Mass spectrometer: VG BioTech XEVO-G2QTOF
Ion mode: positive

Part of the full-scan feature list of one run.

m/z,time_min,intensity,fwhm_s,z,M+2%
142.119,8.21,1.9e2,2,-,-
325.236,8.21,1.5e2,1,-,-
281.243,8.22,2.7e2,2,-,-
213.185,8.22,1.9e2,1,-,-
188.954,8.22,1.4e2,4,-,-
415.213,8.22,2.8e2,3,1,-
113.018,8.22,2.3e2,5,-,-
112.518,8.22,2.2e2,3,-,-
94.045,8.22,1.8e2,3,-,-
224.164,8.22,1.5e2,1,-,-
186.981,8.23,2.2e2,1,-,-
453.163,8.23,1.1e2,2,-,-
335.254,8.23,1.4e2,2,-,-
131.532,8.24,1.6e2,4,-,-
335.260,8.24,2.0e2,3,-,-
279.230,8.24,2.0e2,2,-,-
91.507,8.25,1.3e2,2,-,-
153.129,8.25,1.1e2,3,-,-
130.052,8.25,1.8e2,1,-,-
94.043,8.25,1.3e2,2,-,-
281.246,8.26,2.6e2,9,-,-
91.502,8.26,2.9e2,4,-,-
139.989,8.26,2.1e2,1,-,-
109.521,8.26,1.3e2,2,-,-
190.959,8.26,1.3e2,1,-,-
184.980,8.27,2.8e2,2,-,-
188.960,8.27,1.6e2,2,-,-
295.222,8.27,1.8e2,2,-,-
112.521,8.27,1.5e2,1,-,-
211.171,8.27,1.3e2,5,-,-
165.982,8.28,1.1e2,3,-,-
184.991,8.28,2.1e2,2,-,-
102.035,8.31,2.1e2,3,-,-
141.981,8.31,1.5e2,3,-,-
111.521,8.32,3.5e2,5,-,-
113.016,8.32,2.4e2,6,-,-
140.994,8.32,1.2e2,5,-,-
158.961,8.33,3.7e2,1,-,-
131.534,8.33,2.0e2,1,-,-
279.234,8.33,2.3e2,4,-,-
139.990,8.34,1.9e2,3,-,-
160.982,8.34,1.2e2,2,-,-
199.168,8.35,2.8e2,3,-,-
111.117,8.35,2.2e2,5,-,-
223.990,8.35,1.7e2,6,-,-
335.258,8.35,2.7e2,2,-,-
156.987,8.35,1.4e2,8,-,-
158.958,8.36,4.2e2,2,-,-
113.015,8.36,2.5e2,1,-,-
449.105,8.36,2.0e2,3,-,-
91.503,8.36,1.7e2,2,-,-
227.201,8.36,1.1e2,2,-,-
165.981,8.37,1.1e2,2,-,-
158.962,8.37,3.0e2,3,-,-
367.151,8.37,2.7e2,2,-,-
227.198,8.37,1.4e2,2,-,-
281.248,8.38,3.0e2,3,-,-
279.237,8.38,1.8e2,1,-,-
169.976,8.38,1.6e2,3,-,-
126.971,8.38,1.3e2,2,-,-
158.966,8.38,2.1e2,2,-,-
94.044,8.38,1.9e2,5,-,-
295.219,8.38,1.6e2,1,-,-
367.648,8.39,1.3e2,3,-,-
141.983,8.39,1.5e2,2,-,-
114.016,8.39,1.2e2,3,-,-
147.930,8.39,1.1e2,4,-,-
211.165,8.39,1.5e2,2,-,-
329.256,8.39,1.1e2,3,-,-
132.532,8.39,1.1e2,3,-,-
297.236,8.40,2.4e2,1,-,-
261.217,8.40,1.7e2,1,-,-
153.126,8.40,1.5e2,2,-,-
142.123,8.40,3.4e2,2,-,-
251.200,8.40,1.6e2,1,-,-
131.533,8.40,1.6e2,2,-,-
367.144,8.41,2.6e2,1,-,-
130.047,8.41,1.6e2,1,-,-
449.112,8.41,1.2e2,1,-,-
112.517,8.41,2.1e2,6,-,-
199.172,8.41,1.8e2,1,-,-
354.265,8.41,1.8e2,1,-,-
102.034,8.41,1.5e2,2,-,-
112.521,8.41,1.4e2,3,-,-
91.503,8.42,1.5e2,3,-,-
171.147,8.42,1.3e2,2,-,-
184.982,8.42,3.3e2,3,-,-
182.964,8.42,1.4e2,2,-,-
131.529,8.43,1.4e2,1,-,-
279.230,8.43,3.8e2,4,-,-
110.020,8.43,2.5e2,2,-,-
449.107,8.43,2.3e2,4,-,-
176.090,8.43,1.4e2,1,-,-
284.911,8.44,1.5e2,2,-,-
112.517,8.44,1.4e2,1,-,-
158.000,8.44,1.3e2,1,-,-
199.168,8.44,1.2e2,2,-,-
188.958,8.44,2.1e2,2,-,-
113.018,8.44,2.0e2,2,-,-
281.245,8.45,2.6e2,4,-,-
295.227,8.45,2.0e2,1,-,-
186.984,8.45,1.9e2,3,-,-
297.243,8.46,2.9e2,4,-,-
94.045,8.46,1.6e2,4,-,-
112.518,8.48,2.8e2,2,-,-
113.015,8.48,2.3e2,5,-,-
223.993,8.48,1.9e2,3,-,-
110.020,8.49,2.3e2,2,-,-
158.961,8.49,3.3e2,8,-,-
163.039,8.49,3.0e2,3,-,-
279.234,8.49,2.8e2,2,-,-
139.987,8.49,2.8e2,5,-,-
227.200,8.49,1.5e2,6,-,-
355.109,8.49,1.2e2,4,-,-
476.270,8.50,1.9e2,2,-,-
156.989,8.50,1.7e2,3,-,-
519.331,8.50,1.7e2,2,-,-
213.150,8.50,1.6e2,1,-,-
449.113,8.50,1.8e2,2,-,-
190.957,8.50,1.6e2,3,-,-
195.173,8.50,1.2e2,5,-,-
149.931,8.51,2.1e2,2,-,-
225.187,8.51,1.1e2,1,-,-
131.534,8.51,1.5e2,2,-,-
142.119,8.52,2.6e2,1,-,-
90.508,8.52,2.5e2,1,-,-
169.975,8.52,1.4e2,4,-,-
256.915,8.52,1.2e2,3,-,-
297.239,8.52,2.4e2,1,-,-
281.243,8.52,2.0e2,2,-,-
141.981,8.52,1.1e2,1,-,-
130.050,8.53,1.6e2,2,-,-
90.505,8.53,3.4e2,2,-,-
335.263,8.53,1.7e2,3,-,-
91.503,8.53,1.9e2,5,-,-
186.982,8.54,2.4e2,6,-,-
153.125,8.54,1.2e2,3,-,-
110.019,8.54,3.0e2,2,-,-
223.988,8.55,2.1e2,2,-,-
158.964,8.55,1.6e2,2,-,-
342.297,8.55,1.2e2,4,-,-
148.058,8.55,2.1e2,2,-,-
335.198,8.55,1.2e2,3,-,-
140.997,8.55,1.6e2,1,-,-
251.200,8.55,1.3e2,3,-,-
149.935,8.55,1.1e2,2,-,-
139.986,8.56,3.2e2,4,-,-
213.188,8.56,1.4e2,2,-,-
113.017,8.57,2.7e2,3,-,-
279.235,8.57,2.6e2,3,-,-
90.508,8.57,2.5e2,3,-,-
224.165,8.57,2.2e2,1,-,-
279.230,8.57,3.3e2,3,-,-
335.255,8.57,1.6e2,2,-,-
130.965,8.57,1.3e2,8,-,-
355.108,8.57,1.6e2,2,-,-
190.959,8.57,1.3e2,3,-,-
171.150,8.58,1.7e2,3,-,-
156.991,8.58,1.5e2,1,-,-
564.411,8.58,1.5e2,2,-,-
169.978,8.58,1.4e2,1,-,-
101.071,8.58,1.1e2,9,-,-
381.082,8.59,1.1e2,2,-,-
113.016,8.59,3.6e2,2,-,-
110.020,8.59,2.9e2,3,-,-
297.246,8.59,2.3e2,2,-,-
141.983,8.59,1.9e2,1,-,-
355.103,8.59,1.4e2,6,-,-
147.931,8.59,1.4e2,3,-,-
223.990,8.60,2.1e2,2,-,-
165.986,8.60,1.8e2,1,-,-
186.978,8.60,1.5e2,2,-,-
451.156,8.61,1.4e2,2,-,-
213.182,8.61,1.3e2,5,-,-
223.985,8.61,1.9e2,4,-,-
335.192,8.61,1.1e2,4,-,-
102.033,8.61,1.4e2,3,-,-
297.233,8.62,1.5e2,1,-,-
335.202,8.62,1.3e2,1,-,-
184.990,8.62,3.3e2,4,-,-
335.263,8.63,2.1e2,4,-,-
91.504,8.63,2.0e2,6,-,-
190.956,8.63,1.5e2,3,-,-
131.533,8.63,1.9e2,6,-,-
184.982,8.63,3.7e2,4,-,-
140.997,8.63,1.4e2,5,-,-
141.984,8.63,1.3e2,4,-,-
153.129,8.66,1.4e2,4,-,-
281.245,8.66,2.4e2,1,-,-
335.259,8.66,1.7e2,1,-,-
329.248,8.66,1.2e2,3,-,-
102.034,8.67,1.4e2,4,-,-
114.017,8.67,1.3e2,6,-,-
171.149,8.67,1.3e2,8,-,-
149.930,8.67,1.6e2,1,-,-
449.108,8.67,1.6e2,4,-,-
94.044,8.68,1.5e2,2,-,-
335.200,8.68,1.2e2,1,-,-
139.986,8.68,3.4e2,2,-,-
281.251,8.68,2.9e2,2,-,-
279.229,8.68,2.6e2,2,-,-
148.059,8.68,1.2e2,4,-,-
223.989,8.69,1.6e2,2,-,-
158.960,8.69,3.7e2,5,-,-
186.984,8.69,1.9e2,5,-,-
130.047,8.70,1.6e2,1,-,-
156.991,8.70,1.6e2,1,-,-
112.518,8.71,2.8e2,2,-,-
188.959,8.71,2.4e2,5,-,-
102.036,8.71,1.4e2,1,-,-
151.034,8.71,1.4e2,8,-,-
186.979,8.71,2.6e2,4,-,-
165.980,8.71,1.1e2,4,-,-
142.121,8.72,3.1e2,3,-,-
128.106,8.72,1.4e2,2,-,-
130.050,8.72,1.7e2,2,-,-
169.975,8.73,1.5e2,2,-,-
139.988,8.73,3.4e2,19,-,-
451.163,8.73,1.2e2,3,-,-
140.994,8.73,1.7e2,2,-,-
149.927,8.73,1.2e2,4,-,-
148.059,8.73,1.2e2,2,-,-
91.504,8.74,1.9e2,3,-,-
224.165,8.74,1.5e2,5,-,-
213.181,8.74,1.6e2,1,-,-
147.932,8.75,1.7e2,3,-,-
141.986,8.75,1.4e2,2,-,-
182.960,8.75,1.2e2,3,-,-
190.957,8.75,1.6e2,3,-,-
163.036,8.76,2.1e2,3,-,-
91.504,8.77,2.1e2,2,-,-
355.107,8.77,1.6e2,3,-,-
128.107,8.77,1.3e2,2,-,-
223.989,8.78,1.9e2,7,-,-
139.993,8.79,1.9e2,2,-,-
281.246,8.79,1.4e2,2,-,-
279.231,8.79,2.5e2,2,-,-
94.043,8.79,1.3e2,2,-,-
147.934,8.79,1.2e2,4,-,-
227.200,8.80,1.8e2,3,-,-
195.999,8.80,1.4e2,3,-,-
94.044,8.83,3.0e2,2,-,-
131.537,8.83,1.1e2,3,-,-
297.245,8.83,3.1e2,9,-,-
110.018,8.83,2.2e2,6,-,-
190.955,8.83,1.4e2,1,-,-
449.102,8.83,1.3e2,2,-,-
130.054,8.83,1.1e2,2,-,-
169.978,8.83,1.1e2,4,-,-
163.040,8.84,3.2e2,6,-,-
110.020,8.84,2.3e2,5,-,-
279.231,8.84,1.9e2,1,1,-
227.196,8.85,1.6e2,1,-,-
355.106,8.85,1.4e2,2,-,-
91.500,8.85,1.2e2,1,-,-
281.250,8.85,2.4e2,5,-,-
297.241,8.85,1.9e2,2,-,-
186.957,8.85,1.2e2,6,-,-
128.949,8.85,1.1e2,3,-,-
449.110,8.85,2.1e2,2,-,-
149.931,8.85,1.5e2,2,-,-
140.999,8.85,1.2e2,2,-,-
102.033,8.85,1.1e2,4,-,-
182.965,8.86,1.6e2,2,-,-
186.982,8.86,3.0e2,4,-,-
282.245,8.86,1.4e2,2,-,-
158.964,8.87,2.6e2,1,-,-
128.107,8.87,1.5e2,1,-,-
131.531,8.87,2.0e2,1,-,-
353.206,8.88,1.3e2,2,-,-
342.304,8.88,1.2e2,2,-,-
147.933,8.88,1.3e2,2,-,-
131.533,8.89,2.3e2,3,-,-
284.911,8.89,1.2e2,2,-,-
184.989,8.90,3.2e2,2,-,-
279.226,8.90,1.9e2,3,-,-
141.983,8.90,1.7e2,4,-,-
171.150,8.90,1.6e2,2,-,-
182.985,8.90,1.6e2,2,-,-
112.516,8.90,1.6e2,3,-,-
449.105,8.90,1.4e2,2,-,-
224.167,8.91,1.1e2,3,-,-
110.020,8.91,2.6e2,6,-,-
91.500,8.91,2.2e2,3,-,-
153.127,8.91,1.2e2,4,-,-
114.016,8.92,1.1e2,2,-,-
148.061,8.92,1.1e2,2,-,-
281.245,8.92,2.3e2,3,-,-
335.201,8.92,1.3e2,5,-,-
188.961,8.92,1.1e2,3,-,-
163.036,8.93,2.4e2,2,-,-
131.535,8.93,2.3e2,3,-,-
102.033,8.93,1.5e2,5,-,-
449.117,8.94,1.2e2,1,-,-
101.069,8.94,1.1e2,8,-,-
94.044,8.94,1.4e2,6,-,-
190.959,8.94,1.1e2,2,-,-
142.123,8.94,3.0e2,5,-,-
223.987,8.94,1.8e2,3,-,-
163.039,8.95,2.8e2,1,-,-
279.231,8.95,2.6e2,1,-,-
140.995,8.95,1.5e2,1,-,-
186.957,8.95,1.1e2,2,-,-
195.996,8.96,1.2e2,2,-,-
279.239,8.96,2.0e2,1,-,-
130.047,8.97,1.8e2,2,-,-
91.504,8.97,2.7e2,2,-,-
186.979,8.97,2.3e2,3,-,-
190.955,8.97,2.0e2,4,-,-
182.959,8.97,1.4e2,4,-,-
113.018,8.98,4.0e2,1,-,-
90.509,8.98,2.6e2,3,-,-
148.061,8.98,1.6e2,3,-,-
147.934,8.98,1.3e2,3,-,-
140.991,9.01,1.6e2,6,-,-
171.148,9.01,1.5e2,6,-,-
253.218,9.01,1.2e2,1,-,-
223.988,9.02,2.2e2,1,-,-
110.019,9.02,2.2e2,2,-,-
156.990,9.02,1.9e2,3,-,-
153.127,9.02,1.5e2,4,-,-
99.512,9.02,1.1e2,6,-,-
297.243,9.03,2.6e2,2,-,-
335.193,9.03,1.8e2,2,-,-
165.987,9.03,1.3e2,2,-,-
142.122,9.05,3.2e2,3,-,-
130.049,9.05,1.3e2,2,-,-
142.124,9.05,3.8e2,3,-,-
186.983,9.05,2.9e2,3,-,-
149.929,9.05,2.2e2,3,-,-
110.021,9.05,1.6e2,2,-,-
158.960,9.06,3.4e2,1,-,-
284.335,9.06,1.7e2,3,-,-
224.165,9.06,1.5e2,4,-,-
131.532,9.06,1.8e2,3,-,-
128.109,9.07,1.2e2,2,-,-
283.269,9.07,1.1e2,1,-,-
279.230,9.08,2.7e2,3,-,-
281.247,9.08,2.3e2,3,-,-
284.331,9.08,3.8e2,3,-,-
91.504,9.08,1.9e2,1,-,-
449.108,9.08,1.4e2,2,-,-
92.503,9.08,1.4e2,2,-,-
223.990,9.08,1.3e2,2,-,-
153.131,9.08,1.1e2,2,-,-
130.050,9.09,2.3e2,1,-,-
147.930,9.09,1.4e2,5,-,-
479.295,9.09,1.2e2,3,-,-
169.975,9.09,1.1e2,2,-,-
171.143,9.09,1.3e2,2,-,-
195.993,9.10,1.4e2,1,-,-
478.294,9.10,3.9e2,4,-,-
188.959,9.10,1.8e2,2,-,-
284.328,9.10,2.8e2,2,-,-
131.532,9.10,2.4e2,2,-,-
109.522,9.10,1.2e2,1,-,-
213.183,9.10,1.2e2,2,-,-
163.038,9.11,4.3e2,2,-,-
94.545,9.11,1.1e2,1,-,-
171.148,9.11,1.3e2,2,-,-
90.510,9.12,2.7e2,1,-,-
94.045,9.12,2.6e2,2,-,-
113.017,9.12,2.4e2,5,-,-
110.020,9.12,2.2e2,6,-,-
141.982,9.12,1.8e2,5,-,-
186.980,9.13,3.3e2,2,-,-
176.091,9.13,1.6e2,1,-,-
297.250,9.13,1.2e2,2,-,-
140.996,9.13,1.9e2,4,-,-
223.987,9.13,1.8e2,6,-,-
355.102,9.13,1.1e2,2,-,-
112.520,9.14,1.7e2,4,-,-
102.034,9.14,1.3e2,3,-,-
114.018,9.14,1.3e2,4,-,-
158.001,9.14,1.1e2,4,-,-
90.503,9.14,3.9e2,3,-,-
91.502,9.15,2.8e2,5,-,-
297.239,9.15,1.4e2,3,-,-
169.978,9.15,1.1e2,4,-,-
284.910,9.15,1.3e2,3,-,-
160.984,9.15,1.1e2,3,-,-
190.956,9.18,2.4e2,5,-,-
279.235,9.18,1.8e2,3,-,-
130.050,9.18,2.5e2,5,-,-
281.249,9.18,1.6e2,4,-,-
497.306,9.18,1.5e2,3,-,-
335.260,9.18,1.4e2,4,-,-
85.076,9.18,1.1e2,4,-,-
200.201,9.18,1.6e2,2,-,-
553.273,9.19,3.5e2,2,-,-
148.059,9.19,1.1e2,10,-,-
158.962,9.20,2.3e2,8,-,-
280.237,9.20,1.1e2,2,-,-
131.533,9.20,2.2e2,1,-,-
224.161,9.20,1.5e2,2,-,-
186.981,9.21,3.4e2,3,-,-
94.046,9.21,1.4e2,1,-,-
195.992,9.21,1.6e2,2,-,-
147.929,9.21,1.6e2,3,-,-
227.200,9.21,1.4e2,4,-,-
